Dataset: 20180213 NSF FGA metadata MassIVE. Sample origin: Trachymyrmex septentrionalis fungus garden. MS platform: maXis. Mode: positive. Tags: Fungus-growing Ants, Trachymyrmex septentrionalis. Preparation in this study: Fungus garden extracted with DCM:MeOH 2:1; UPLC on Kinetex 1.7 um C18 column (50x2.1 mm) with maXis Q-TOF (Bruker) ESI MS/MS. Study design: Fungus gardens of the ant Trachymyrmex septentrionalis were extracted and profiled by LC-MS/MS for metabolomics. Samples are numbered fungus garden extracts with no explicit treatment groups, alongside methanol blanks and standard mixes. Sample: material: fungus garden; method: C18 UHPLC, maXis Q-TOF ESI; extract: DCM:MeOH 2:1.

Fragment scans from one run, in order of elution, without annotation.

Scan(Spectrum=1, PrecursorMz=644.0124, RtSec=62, MZ=np.array([204.955, 351.795, 376.371, 435.986, 439.967, 455.977, 460.988, 517.987, 561.991, 567.247, 582.014, 600.011, 602.018, 602.054, 603.023, 603.962, 620.964, 639.961]), relInt=np.array([43, 40, 32, 53, 34, 30, 42, 55, 32, 28, 43, 32, 85, 70, 32, 27, 36, 100]))

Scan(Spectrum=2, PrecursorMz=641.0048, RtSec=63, MZ=np.array([248.865, 337.000, 375.020, 421.145, 455.951, 463.025, 526.797, 540.816, 542.068, 561.973, 562.009, 582.024, 602.006, 602.035, 602.125, 602.964, 605.081, 622.050]), relInt=np.array([9, 11, 12, 10, 10, 13, 12, 11, 9, 11, 12, 16, 100, 73, 24, 10, 10, 16]))

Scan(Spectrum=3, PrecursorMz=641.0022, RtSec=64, MZ=np.array([243.951, 250.984, 290.922, 373.957, 396.088, 399.932, 475.990, 518.001, 525.226, 541.984, 582.020, 583.232, 588.825, 602.029, 603.016, 622.040, 636.383, 641.002]), relInt=np.array([11, 19, 23, 17, 17, 25, 14, 19, 11, 19, 35, 15, 15, 100, 38, 24, 19, 34]))

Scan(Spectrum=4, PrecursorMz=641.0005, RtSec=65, MZ=np.array([318.113, 361.742, 393.974, 400.826, 410.832, 444.030, 477.990, 517.990, 518.028, 521.001, 540.992, 579.074, 582.033, 597.651, 599.971, 602.021, 603.034, 640.994]), relInt=np.array([6, 8, 8, 12, 8, 9, 8, 8, 9, 10, 9, 8, 10, 6, 16, 100, 42, 18]))

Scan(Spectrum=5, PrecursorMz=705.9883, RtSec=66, MZ=np.array([241.038, 303.927, 326.759, 381.759, 402.911, 455.922, 455.982, 553.943, 576.005, 597.986, 601.998, 608.252, 620.003, 643.993, 644.994, 659.972, 685.960, 686.981]), relInt=np.array([14, 13, 13, 13, 13, 14, 13, 12, 12, 16, 30, 12, 16, 100, 22, 14, 33, 13]))

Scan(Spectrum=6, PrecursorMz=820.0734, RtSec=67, MZ=np.array([168.981, 199.049, 201.053, 300.066, 534.770, 577.705, 603.718, 622.032, 644.049, 679.987, 687.917, 715.986]), relInt=np.array([13, 100, 19, 11, 6, 8, 5, 6, 9, 8, 6, 5]))

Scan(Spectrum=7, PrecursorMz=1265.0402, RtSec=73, MZ=np.array([503.969, 519.819, 540.886, 544.681, 566.709, 610.815, 643.874, 643.985, 644.022, 644.977, 645.013, 645.088, 648.726, 650.662, 662.750, 1038.884, 1039.536, 1129.757]), relInt=np.array([11, 11, 14, 5, 13, 5, 9, 100, 80, 18, 33, 5, 9, 6, 12, 7, 7, 9]))

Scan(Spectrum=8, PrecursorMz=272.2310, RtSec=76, MZ=np.array([98.102, 100.078, 100.113, 101.106, 121.063, 139.099, 170.931, 190.962, 209.162, 209.847, 210.185, 227.129, 227.179, 227.237, 228.175]), relInt=np.array([8, 18, 100, 2, 7, 9, 7, 6, 41, 7, 8, 5, 80, 6, 20]))

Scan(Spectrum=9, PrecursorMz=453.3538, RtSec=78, MZ=np.array([100.109, 117.157, 166.993, 176.063, 209.141, 209.166, 210.158, 227.176, 228.179, 249.168, 341.253, 412.058]), relInt=np.array([12, 11, 10, 9, 6, 12, 7, 100, 25, 7, 8, 7]))

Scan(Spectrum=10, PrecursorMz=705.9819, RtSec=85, MZ=np.array([229.918, 292.012, 350.894, 373.960, 389.051, 404.844, 405.013, 444.233, 473.935, 582.015, 583.022, 602.024, 622.024, 644.019, 645.025, 645.972, 665.954, 685.985]), relInt=np.array([14, 19, 12, 14, 14, 20, 12, 13, 15, 24, 17, 65, 26, 100, 31, 19, 14, 21]))

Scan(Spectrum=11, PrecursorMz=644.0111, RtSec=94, MZ=np.array([264.262, 383.835, 393.967, 408.988, 456.969, 465.790, 477.989, 517.996, 555.163, 582.025, 601.917, 601.980, 602.028, 603.012, 603.044, 617.958, 641.024, 644.012]), relInt=np.array([15, 13, 22, 9, 8, 8, 8, 9, 8, 18, 12, 29, 87, 18, 10, 17, 11, 100]))

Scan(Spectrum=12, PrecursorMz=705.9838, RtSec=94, MZ=np.array([166.045, 400.856, 436.800, 497.994, 562.010, 563.021, 582.035, 602.036, 603.009, 607.005, 637.450, 637.950, 641.010, 643.936, 644.021, 645.070, 685.963, 705.985]), relInt=np.array([14, 11, 12, 9, 10, 13, 9, 31, 10, 11, 10, 11, 13, 11, 100, 10, 14, 67]))

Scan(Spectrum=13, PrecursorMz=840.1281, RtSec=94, MZ=np.array([144.088, 198.868, 217.103, 218.112, 219.105, 310.164, 326.015, 455.702, 477.993, 491.814, 540.001, 621.078, 622.037, 623.060, 644.021, 677.040, 677.990, 715.939]), relInt=np.array([18, 9, 19, 7, 11, 8, 10, 13, 9, 7, 10, 13, 100, 11, 50, 7, 7, 11]))

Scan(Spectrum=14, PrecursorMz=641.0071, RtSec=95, MZ=np.array([187.107, 309.857, 328.975, 329.053, 377.953, 377.986, 398.965, 442.155, 507.960, 521.018, 540.025, 562.015, 582.021, 602.014, 602.753, 603.045, 622.032, 622.067]), relInt=np.array([27, 13, 13, 26, 20, 14, 12, 21, 12, 14, 25, 17, 26, 100, 11, 31, 23, 13]))

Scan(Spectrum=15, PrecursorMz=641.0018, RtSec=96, MZ=np.array([372.713, 418.293, 427.150, 427.335, 455.989, 519.025, 538.031, 540.014, 562.007, 582.015, 583.011, 592.046, 602.020, 603.055, 604.019, 608.991, 641.000]), relInt=np.array([7, 8, 13, 9, 8, 7, 15, 35, 5, 14, 7, 11, 100, 9, 9, 16, 22]))

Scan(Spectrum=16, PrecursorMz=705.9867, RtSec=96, MZ=np.array([285.878, 371.958, 389.018, 538.003, 550.413, 559.965, 582.002, 593.879, 601.955, 602.019, 619.978, 621.954, 622.061, 644.005, 645.023, 646.974, 665.980, 686.016]), relInt=np.array([12, 18, 12, 13, 11, 13, 17, 12, 16, 29, 11, 12, 18, 100, 13, 11, 16, 12]))

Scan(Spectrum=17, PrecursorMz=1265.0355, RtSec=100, MZ=np.array([465.200, 521.883, 587.840, 604.889, 607.716, 622.032, 643.945, 644.017, 645.015, 646.031, 654.735, 663.100, 803.365, 892.571, 976.519, 979.963, 1028.107, 1036.651]), relInt=np.array([6, 6, 5, 9, 7, 12, 9, 100, 23, 10, 5, 4, 6, 6, 5, 6, 7, 9]))

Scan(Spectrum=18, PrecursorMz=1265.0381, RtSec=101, MZ=np.array([513.802, 538.613, 560.703, 567.812, 600.998, 614.876, 622.017, 643.728, 644.013, 644.962, 645.015, 731.889, 759.330, 814.224, 973.861, 1083.384, 1097.623]), relInt=np.array([9, 10, 8, 8, 5, 8, 12, 8, 100, 8, 19, 5, 14, 7, 9, 6, 6]))

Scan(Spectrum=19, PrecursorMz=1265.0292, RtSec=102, MZ=np.array([108.040, 216.917, 367.287, 379.025, 546.825, 608.991, 643.914, 644.016, 644.099, 644.983, 645.112, 652.957, 827.852, 867.912, 1040.474, 1052.519, 1076.618, 1136.849]), relInt=np.array([8, 8, 5, 4, 9, 6, 11, 100, 5, 20, 8, 4, 5, 5, 4, 10, 9, 5]))

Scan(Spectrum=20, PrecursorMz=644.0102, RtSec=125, MZ=np.array([228.021, 270.855, 416.930, 435.982, 444.962, 453.985, 454.016, 519.984, 522.015, 540.078, 555.959, 582.021, 602.031, 606.503, 637.966, 639.966, 640.003, 644.011]), relInt=np.array([9, 10, 8, 17, 11, 7, 13, 9, 7, 10, 7, 18, 34, 9, 9, 12, 15, 100]))

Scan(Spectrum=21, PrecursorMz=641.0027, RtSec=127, MZ=np.array([339.213, 355.076, 387.045, 398.876, 435.238, 456.008, 459.786, 494.960, 517.996, 554.883, 582.013, 595.262, 598.749, 602.025, 603.030, 604.038, 607.844, 619.960]), relInt=np.array([11, 14, 8, 11, 10, 12, 7, 14, 31, 10, 16, 10, 10, 100, 44, 17, 6, 12]))

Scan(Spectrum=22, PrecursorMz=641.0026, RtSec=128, MZ=np.array([281.008, 306.120, 309.947, 331.946, 375.183, 385.007, 402.938, 407.730, 425.021, 435.983, 455.985, 476.984, 538.007, 568.923, 602.025, 602.077, 603.033, 622.036]), relInt=np.array([12, 13, 12, 14, 10, 16, 14, 18, 14, 14, 13, 20, 15, 15, 100, 22, 16, 14]))

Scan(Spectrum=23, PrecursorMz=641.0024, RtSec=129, MZ=np.array([177.025, 426.739, 540.011, 541.009, 551.977, 554.105, 582.023, 582.049, 601.957, 602.021, 602.267, 602.952, 603.038, 612.891, 619.978]), relInt=np.array([6, 4, 10, 4, 5, 4, 6, 5, 4, 100, 12, 7, 22, 7, 6]))

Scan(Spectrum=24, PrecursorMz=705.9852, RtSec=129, MZ=np.array([187.040, 220.914, 300.997, 362.884, 475.986, 499.991, 536.593, 562.003, 582.033, 602.020, 603.020, 617.966, 622.042, 643.844, 644.007, 645.004, 646.016, 705.986]), relInt=np.array([9, 14, 16, 12, 10, 9, 8, 11, 10, 66, 10, 11, 13, 8, 100, 36, 10, 61]))

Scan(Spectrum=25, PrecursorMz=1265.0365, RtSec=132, MZ=np.array([161.015, 267.154, 441.897, 447.413, 496.845, 567.369, 622.022, 644.012, 645.024, 645.448, 647.915, 648.983, 660.125, 867.477, 989.067, 1077.494, 1099.623, 1122.472]), relInt=np.array([6, 4, 4, 7, 8, 10, 11, 100, 10, 5, 4, 5, 8, 8, 6, 5, 5, 8]))

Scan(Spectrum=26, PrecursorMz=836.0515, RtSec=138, MZ=np.array([121.934, 123.043, 152.951, 211.094, 215.027, 216.030, 217.026, 356.056, 394.924, 508.801, 524.947, 545.752, 595.944, 644.006, 644.991, 646.015, 646.666, 720.063]), relInt=np.array([5, 3, 3, 4, 100, 12, 19, 3, 3, 3, 3, 3, 4, 4, 3, 4, 3, 4]))

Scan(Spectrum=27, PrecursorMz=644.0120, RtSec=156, MZ=np.array([187.991, 269.921, 298.073, 323.224, 385.878, 432.143, 455.997, 512.948, 517.994, 518.027, 526.096, 542.016, 562.013, 581.993, 602.028, 603.013, 619.950, 644.010]), relInt=np.array([11, 15, 17, 11, 15, 14, 11, 14, 16, 26, 14, 11, 16, 11, 91, 15, 19, 100]))

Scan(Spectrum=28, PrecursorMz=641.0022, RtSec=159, MZ=np.array([311.961, 336.080, 396.956, 415.040, 451.426, 468.837, 469.893, 471.465, 517.972, 518.007, 538.024, 538.335, 539.981, 600.723, 602.014, 603.023, 603.048, 622.024]), relInt=np.array([17, 12, 17, 11, 11, 13, 11, 11, 12, 11, 13, 13, 16, 12, 100, 17, 16, 11]))

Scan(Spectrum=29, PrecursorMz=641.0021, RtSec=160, MZ=np.array([341.178, 388.914, 398.940, 414.036, 415.050, 455.992, 490.169, 500.000, 516.925, 518.005, 539.987, 546.848, 578.255, 582.012, 602.014, 602.829, 603.026, 637.955]), relInt=np.array([9, 13, 11, 9, 10, 11, 4, 11, 13, 9, 7, 13, 7, 19, 100, 5, 16, 9]))

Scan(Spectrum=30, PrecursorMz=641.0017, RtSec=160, MZ=np.array([186.983, 245.110, 308.983, 372.924, 417.045, 431.112, 510.525, 536.043, 537.188, 537.949, 549.950, 602.048, 602.346, 602.989, 603.023, 604.037, 606.288, 622.026]), relInt=np.array([13, 8, 14, 5, 10, 12, 9, 8, 12, 9, 7, 100, 5, 21, 11, 13, 5, 13]))

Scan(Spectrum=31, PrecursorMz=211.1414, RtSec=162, MZ=np.array([109.074, 114.089, 128.060, 137.065, 138.122, 139.136, 147.039, 150.062, 151.107, 152.104, 153.080, 154.074, 155.075, 155.147, 179.064, 183.152, 194.117, 209.125]), relInt=np.array([11, 14, 22, 11, 19, 13, 13, 11, 10, 7, 10, 100, 10, 12, 10, 14, 16, 13]))

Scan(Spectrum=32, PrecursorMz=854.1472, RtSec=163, MZ=np.array([232.921, 236.911, 440.109, 450.762, 482.722, 489.008, 523.724, 536.756, 542.188, 595.109, 643.127, 644.009, 644.966, 645.019, 673.147, 679.520, 711.916, 834.015]), relInt=np.array([10, 9, 8, 5, 6, 8, 8, 7, 6, 8, 9, 100, 8, 7, 7, 10, 10, 11]))

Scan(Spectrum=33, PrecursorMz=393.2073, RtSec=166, MZ=np.array([187.946, 214.915, 235.003, 278.733, 292.912, 298.672, 300.975, 310.118, 329.125, 332.826, 354.031, 355.956, 371.966, 375.961, 391.190, 393.207]), relInt=np.array([2, 4, 4, 2, 3, 6, 4, 2, 3, 3, 2, 3, 2, 4, 3, 100]))

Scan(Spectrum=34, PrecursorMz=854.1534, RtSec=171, MZ=np.array([205.071, 233.069, 308.949, 568.700, 587.022, 598.216, 602.057, 622.003, 643.897, 644.009, 645.018, 689.997, 695.930, 706.020, 714.991, 759.940, 774.027, 851.344]), relInt=np.array([13, 8, 15, 8, 14, 8, 7, 11, 7, 100, 12, 10, 8, 11, 8, 7, 7, 8]))

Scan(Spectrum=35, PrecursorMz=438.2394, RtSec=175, MZ=np.array([178.067, 185.019, 186.981, 190.824, 211.003, 212.874, 213.883, 218.077, 232.921, 239.062, 265.098, 291.004, 313.077, 336.125, 357.153, 361.138, 435.767, 438.246]), relInt=np.array([25, 20, 29, 28, 23, 19, 27, 20, 30, 29, 40, 29, 26, 29, 26, 19, 18, 100]))

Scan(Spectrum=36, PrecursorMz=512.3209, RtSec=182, MZ=np.array([156.108, 157.111, 158.091, 163.083, 172.962, 175.121, 197.139, 225.122, 228.185, 230.923, 271.183, 306.090, 376.786, 470.322, 472.191, 472.332, 484.030, 512.327]), relInt=np.array([27, 14, 20, 12, 13, 19, 14, 12, 12, 14, 12, 12, 18, 12, 14, 12, 14, 100]))

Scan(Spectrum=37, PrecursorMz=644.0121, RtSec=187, MZ=np.array([125.992, 283.060, 369.071, 371.971, 374.934, 393.974, 455.975, 479.988, 501.987, 561.980, 582.005, 582.134, 601.913, 602.016, 637.847, 637.993, 639.993, 644.008]), relInt=np.array([20, 12, 11, 16, 12, 11, 11, 11, 13, 12, 15, 16, 15, 100, 11, 25, 14, 96]))

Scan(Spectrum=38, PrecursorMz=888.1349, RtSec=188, MZ=np.array([240.885, 267.075, 267.098, 267.120, 269.105, 335.926, 425.385, 497.276, 644.011, 645.006, 645.052, 651.318, 656.529, 672.114, 694.730, 714.964, 735.243, 786.121]), relInt=np.array([14, 15, 26, 12, 12, 13, 16, 14, 100, 10, 13, 15, 14, 15, 17, 10, 9, 9]))

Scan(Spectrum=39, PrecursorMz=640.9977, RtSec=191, MZ=np.array([452.915, 516.077, 519.978, 525.036, 537.989, 538.035, 540.014, 540.932, 560.817, 578.461, 581.991, 602.019, 602.149, 602.638, 603.028, 604.007, 619.972, 641.007]), relInt=np.array([11, 9, 13, 10, 18, 10, 20, 8, 10, 9, 14, 100, 10, 11, 12, 20, 13, 22]))

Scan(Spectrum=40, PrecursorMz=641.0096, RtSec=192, MZ=np.array([167.994, 233.134, 268.925, 331.207, 333.029, 368.335, 440.855, 477.918, 485.756, 527.263, 540.002, 565.217, 598.698, 602.014, 603.035, 617.979, 621.266, 641.016]), relInt=np.array([11, 9, 12, 9, 10, 11, 9, 13, 13, 9, 13, 10, 9, 100, 16, 15, 12, 22]))

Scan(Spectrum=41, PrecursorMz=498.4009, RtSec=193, MZ=np.array([100.119, 112.075, 182.159, 209.167, 210.149, 226.191, 227.176, 326.288, 335.252, 336.235, 417.353, 435.288, 435.337, 436.286, 436.342, 453.292, 453.340, 454.320]), relInt=np.array([10, 8, 12, 43, 57, 14, 8, 22, 8, 12, 6, 11, 50, 7, 14, 19, 100, 27]))

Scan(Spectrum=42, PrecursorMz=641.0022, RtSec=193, MZ=np.array([265.927, 299.137, 316.956, 331.973, 360.867, 437.985, 446.809, 520.005, 540.007, 547.162, 582.052, 599.970, 602.025, 602.810, 603.042, 609.071, 622.013, 640.994]), relInt=np.array([9, 7, 7, 7, 11, 10, 7, 8, 11, 7, 7, 10, 100, 9, 11, 10, 7, 19]))

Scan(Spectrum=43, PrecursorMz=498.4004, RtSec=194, MZ=np.array([139.084, 163.096, 178.911, 182.158, 209.155, 210.147, 226.195, 228.160, 326.248, 326.278, 336.220, 435.326, 436.346, 437.342, 453.333, 454.338, 455.274, 455.351]), relInt=np.array([19, 8, 7, 11, 26, 51, 14, 12, 7, 36, 22, 34, 10, 17, 100, 39, 8, 7]))

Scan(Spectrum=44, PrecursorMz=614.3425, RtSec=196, MZ=np.array([224.019, 225.164, 334.830, 341.240, 363.262, 417.167, 429.820, 441.297, 480.250, 491.547, 502.378, 516.211, 557.998, 614.344]), relInt=np.array([13, 19, 24, 24, 24, 9, 16, 19, 20, 19, 19, 11, 22, 100]))

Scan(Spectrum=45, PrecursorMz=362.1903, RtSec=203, MZ=np.array([161.122, 189.013, 221.172, 227.038, 269.168, 278.855, 284.189, 286.085, 297.855, 302.135, 323.119, 323.885, 337.663, 345.207, 359.184, 359.245]), relInt=np.array([58, 49, 46, 39, 41, 44, 58, 42, 42, 19, 42, 37, 54, 95, 54, 100]))

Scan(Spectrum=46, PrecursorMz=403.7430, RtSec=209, MZ=np.array([111.086, 133.078, 174.092, 188.123, 190.912, 251.082, 253.021, 257.080, 284.125, 288.979, 289.187, 297.923, 309.947, 359.021, 376.224, 381.170]), relInt=np.array([100, 80, 74, 51, 66, 66, 52, 55, 73, 66, 81, 55, 86, 76, 57, 68]))

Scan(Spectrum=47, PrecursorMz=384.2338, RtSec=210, MZ=np.array([133.087, 156.130, 176.109, 178.127, 183.146, 184.136, 186.825, 203.112, 205.100, 205.129, 216.947, 253.010, 255.105, 302.954, 304.833, 331.205, 337.206, 341.216]), relInt=np.array([16, 41, 10, 23, 28, 10, 11, 11, 12, 100, 9, 9, 8, 10, 11, 9, 10, 8]))

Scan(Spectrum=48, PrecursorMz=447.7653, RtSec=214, MZ=np.array([102.088, 124.077, 133.081, 149.075, 160.031, 177.117, 188.101, 218.091, 221.145, 260.123, 262.136, 265.063, 306.129, 309.208, 312.155, 331.174, 403.174, 425.210]), relInt=np.array([54, 45, 100, 39, 39, 60, 38, 76, 38, 54, 58, 41, 45, 40, 42, 47, 53, 42]))

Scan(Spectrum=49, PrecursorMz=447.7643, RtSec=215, MZ=np.array([128.068, 133.087, 150.896, 155.091, 176.907, 177.114, 204.925, 217.100, 221.126, 232.123, 233.125, 262.131, 270.836, 284.140, 317.006, 328.159, 390.054, 425.221]), relInt=np.array([76, 92, 57, 85, 58, 100, 62, 55, 63, 74, 73, 92, 63, 61, 68, 73, 61, 85]))

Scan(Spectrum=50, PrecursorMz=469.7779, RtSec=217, MZ=np.array([133.089, 151.091, 170.990, 177.109, 224.896, 243.084, 245.041, 263.099, 268.014, 276.166, 279.086, 313.219, 315.155, 358.874, 367.929, 405.174, 456.287, 457.554]), relInt=np.array([60, 64, 48, 100, 40, 41, 49, 39, 45, 44, 44, 42, 44, 54, 49, 54, 39, 51]))

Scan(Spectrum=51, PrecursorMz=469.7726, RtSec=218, MZ=np.array([133.084, 134.085, 136.094, 175.070, 177.105, 199.072, 221.145, 265.157, 271.107, 284.160, 303.132, 317.183, 326.885, 351.195, 372.000, 397.779, 450.763, 454.152]), relInt=np.array([41, 38, 40, 50, 45, 38, 100, 32, 49, 33, 41, 38, 37, 34, 34, 38, 49, 34]))

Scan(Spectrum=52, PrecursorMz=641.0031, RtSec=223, MZ=np.array([173.975, 265.106, 290.990, 292.949, 309.052, 330.952, 387.059, 412.845, 414.194, 480.179, 496.715, 511.906, 558.949, 574.105, 593.321, 602.033, 603.082, 604.004]), relInt=np.array([12, 10, 18, 17, 11, 22, 15, 13, 10, 16, 10, 14, 11, 15, 15, 100, 13, 12]))

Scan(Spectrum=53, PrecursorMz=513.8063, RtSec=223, MZ=np.array([129.071, 133.058, 133.081, 166.090, 177.113, 208.884, 221.142, 228.064, 280.878, 296.945, 359.794, 415.124, 417.096, 434.881, 439.044, 457.148, 488.996, 511.279]), relInt=np.array([42, 34, 86, 53, 100, 18, 29, 29, 30, 32, 18, 25, 28, 24, 24, 23, 30, 19]))

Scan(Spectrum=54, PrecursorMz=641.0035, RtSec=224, MZ=np.array([105.997, 120.983, 203.108, 330.270, 353.932, 448.759, 486.975, 517.980, 518.992, 528.979, 536.171, 581.999, 602.034, 602.991, 603.066, 618.044, 622.042, 641.013]), relInt=np.array([10, 10, 8, 9, 10, 10, 12, 12, 9, 8, 8, 8, 100, 8, 8, 8, 18, 22]))

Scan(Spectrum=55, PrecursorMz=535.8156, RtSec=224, MZ=np.array([129.052, 133.080, 144.081, 166.095, 177.110, 188.107, 221.135, 279.037, 306.141, 309.204, 327.035, 351.208, 375.176, 378.755, 422.719, 473.114, 482.279, 515.262]), relInt=np.array([25, 52, 42, 60, 100, 27, 49, 24, 24, 35, 24, 23, 33, 24, 26, 24, 21, 21]))

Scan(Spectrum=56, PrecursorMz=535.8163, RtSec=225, MZ=np.array([111.088, 133.089, 142.105, 144.073, 164.100, 166.090, 169.140, 177.115, 194.137, 196.089, 221.138, 253.140, 263.118, 265.192, 287.155, 347.178, 461.043, 535.822]), relInt=np.array([39, 100, 29, 96, 35, 81, 35, 54, 40, 37, 40, 37, 35, 43, 32, 28, 30, 49]))

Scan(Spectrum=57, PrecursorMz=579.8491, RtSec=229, MZ=np.array([102.067, 122.065, 133.068, 133.086, 166.082, 200.179, 222.777, 265.158, 280.941, 302.940, 309.192, 359.915, 372.191, 373.062, 394.212, 447.012, 483.736, 525.252]), relInt=np.array([34, 19, 18, 100, 31, 27, 23, 43, 19, 20, 23, 19, 26, 24, 27, 23, 22, 23]))

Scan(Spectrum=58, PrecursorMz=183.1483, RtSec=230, MZ=np.array([101.950, 107.927, 108.003, 122.004, 123.036, 130.040, 138.964, 151.046, 165.979, 166.171, 166.954, 167.007, 168.203]), relInt=np.array([15, 6, 30, 75, 16, 16, 20, 13, 100, 9, 13, 21, 5]))

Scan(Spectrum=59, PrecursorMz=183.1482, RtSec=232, MZ=np.array([97.968, 108.000, 108.061, 108.083, 109.063, 122.003, 130.036, 137.969, 165.979, 166.985, 177.929]), relInt=np.array([4, 21, 7, 9, 9, 24, 26, 6, 100, 17, 5]))

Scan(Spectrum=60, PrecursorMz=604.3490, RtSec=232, MZ=np.array([113.053, 124.078, 132.078, 133.083, 150.901, 158.087, 175.109, 177.103, 188.120, 191.129, 193.029, 199.120, 221.132, 307.167, 322.906, 406.006, 601.299, 602.033]), relInt=np.array([12, 17, 14, 100, 12, 15, 14, 13, 16, 17, 13, 12, 15, 14, 12, 18, 33, 12]))

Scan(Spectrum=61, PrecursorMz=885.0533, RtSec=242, MZ=np.array([226.986, 263.011, 264.028, 265.032, 266.020, 275.057, 282.050, 316.014, 445.094, 456.866, 622.020, 679.734, 687.946, 698.312, 706.191, 713.943, 740.355, 883.458]), relInt=np.array([9, 10, 100, 9, 8, 13, 7, 9, 8, 10, 13, 8, 10, 7, 7, 7, 7, 9]))

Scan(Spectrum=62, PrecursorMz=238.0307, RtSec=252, MZ=np.array([107.074, 127.005, 135.009, 136.029, 166.981, 167.946, 167.991, 169.983, 191.088, 199.002, 211.142]), relInt=np.array([11, 7, 14, 9, 6, 6, 100, 6, 8, 11, 9]))

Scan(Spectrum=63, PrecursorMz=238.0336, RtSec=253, MZ=np.array([97.990, 118.953, 134.918, 135.011, 153.135, 154.963, 161.126, 166.982, 167.992, 168.992, 169.996, 193.084, 213.108, 222.056]), relInt=np.array([9, 10, 10, 4, 17, 8, 9, 8, 100, 26, 8, 9, 13, 13]))

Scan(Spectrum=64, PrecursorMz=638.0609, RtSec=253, MZ=np.array([102.068, 124.080, 133.057, 133.089, 177.112, 178.120, 216.861, 233.108, 243.146, 316.997, 332.981, 354.889, 506.264, 540.038, 562.053, 570.134, 602.024, 603.018]), relInt=np.array([27, 32, 15, 43, 17, 26, 12, 13, 13, 13, 15, 13, 13, 13, 11, 11, 100, 16]))

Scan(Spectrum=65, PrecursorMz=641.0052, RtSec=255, MZ=np.array([97.062, 133.080, 177.114, 204.904, 276.978, 283.168, 285.124, 309.189, 450.263, 455.978, 519.998, 527.052, 601.982, 602.022, 602.072, 602.131, 603.024, 630.964]), relInt=np.array([35, 58, 51, 33, 44, 56, 36, 32, 34, 27, 36, 29, 100, 82, 73, 28, 70, 30]))

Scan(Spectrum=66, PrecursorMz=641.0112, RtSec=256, MZ=np.array([132.069, 133.090, 140.062, 214.084, 315.959, 383.186, 418.029, 423.841, 429.992, 452.937, 470.939, 538.001, 540.934, 562.020, 581.988, 602.010, 622.028, 631.005]), relInt=np.array([16, 16, 18, 18, 17, 16, 15, 16, 13, 14, 21, 15, 19, 14, 33, 100, 15, 30]))

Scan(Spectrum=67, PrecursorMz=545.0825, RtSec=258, MZ=np.array([102.067, 115.064, 131.062, 132.070, 133.084, 155.084, 166.110, 168.103, 177.118, 196.085, 235.033, 254.126, 294.979, 404.254, 436.181, 454.441, 493.994, 542.387]), relInt=np.array([36, 19, 19, 16, 100, 21, 19, 21, 26, 14, 16, 19, 25, 19, 17, 20, 15, 21]))

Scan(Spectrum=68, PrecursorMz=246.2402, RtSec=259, MZ=np.array([107.047, 111.080, 121.105, 129.045, 130.886, 139.012, 143.028, 160.078, 166.092, 173.129, 185.013, 199.117, 202.215, 210.890, 226.084, 228.210, 229.231, 246.240]), relInt=np.array([12, 9, 11, 13, 13, 18, 9, 10, 10, 4, 11, 10, 11, 6, 7, 9, 8, 100]))

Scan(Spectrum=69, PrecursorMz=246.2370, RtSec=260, MZ=np.array([142.061, 143.065, 181.975, 202.154, 228.249, 229.222, 231.082]), relInt=np.array([34, 27, 27, 39, 100, 26, 44]))

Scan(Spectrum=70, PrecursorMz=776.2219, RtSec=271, MZ=np.array([102.067, 113.054, 131.072, 133.069, 133.087, 142.083, 146.089, 155.106, 175.102, 177.116, 190.116, 221.139, 254.158, 265.099, 319.180, 603.435, 652.027, 736.959]), relInt=np.array([18, 17, 15, 16, 100, 16, 15, 20, 15, 40, 14, 31, 14, 15, 15, 15, 15, 16]))

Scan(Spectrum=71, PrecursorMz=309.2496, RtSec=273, MZ=np.array([100.071, 100.084, 105.083, 111.038, 128.066, 129.090, 133.070, 174.008, 182.129, 182.157, 182.184, 183.078, 183.123, 209.164, 210.151, 211.064, 211.119, 211.150]), relInt=np.array([29, 17, 7, 19, 60, 7, 47, 7, 18, 24, 9, 10, 8, 14, 100, 7, 7, 14]))

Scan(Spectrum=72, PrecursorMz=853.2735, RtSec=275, MZ=np.array([117.087, 124.080, 133.084, 134.090, 168.102, 177.115, 188.074, 188.104, 190.126, 204.067, 268.174, 277.812, 328.183, 348.357, 441.250, 539.571, 850.242, 851.546]), relInt=np.array([28, 27, 100, 46, 21, 66, 20, 21, 20, 25, 18, 21, 22, 18, 33, 19, 20, 18]))

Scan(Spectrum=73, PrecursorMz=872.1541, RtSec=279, MZ=np.array([251.119, 251.165, 252.116, 287.084, 441.128, 445.146, 450.970, 461.965, 470.748, 472.992, 550.842, 614.305, 643.906, 643.996, 644.157, 644.994, 645.071, 657.827]), relInt=np.array([100, 21, 17, 16, 13, 12, 9, 8, 10, 9, 13, 9, 8, 46, 11, 9, 9, 11]))

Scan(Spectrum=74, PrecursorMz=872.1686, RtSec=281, MZ=np.array([133.088, 190.089, 248.879, 251.115, 251.156, 278.860, 285.098, 318.021, 318.977, 434.840, 443.021, 617.087, 643.995, 644.028, 644.077, 644.113, 644.964, 655.009]), relInt=np.array([14, 14, 8, 100, 15, 8, 10, 12, 10, 8, 8, 9, 39, 28, 14, 10, 14, 10]))
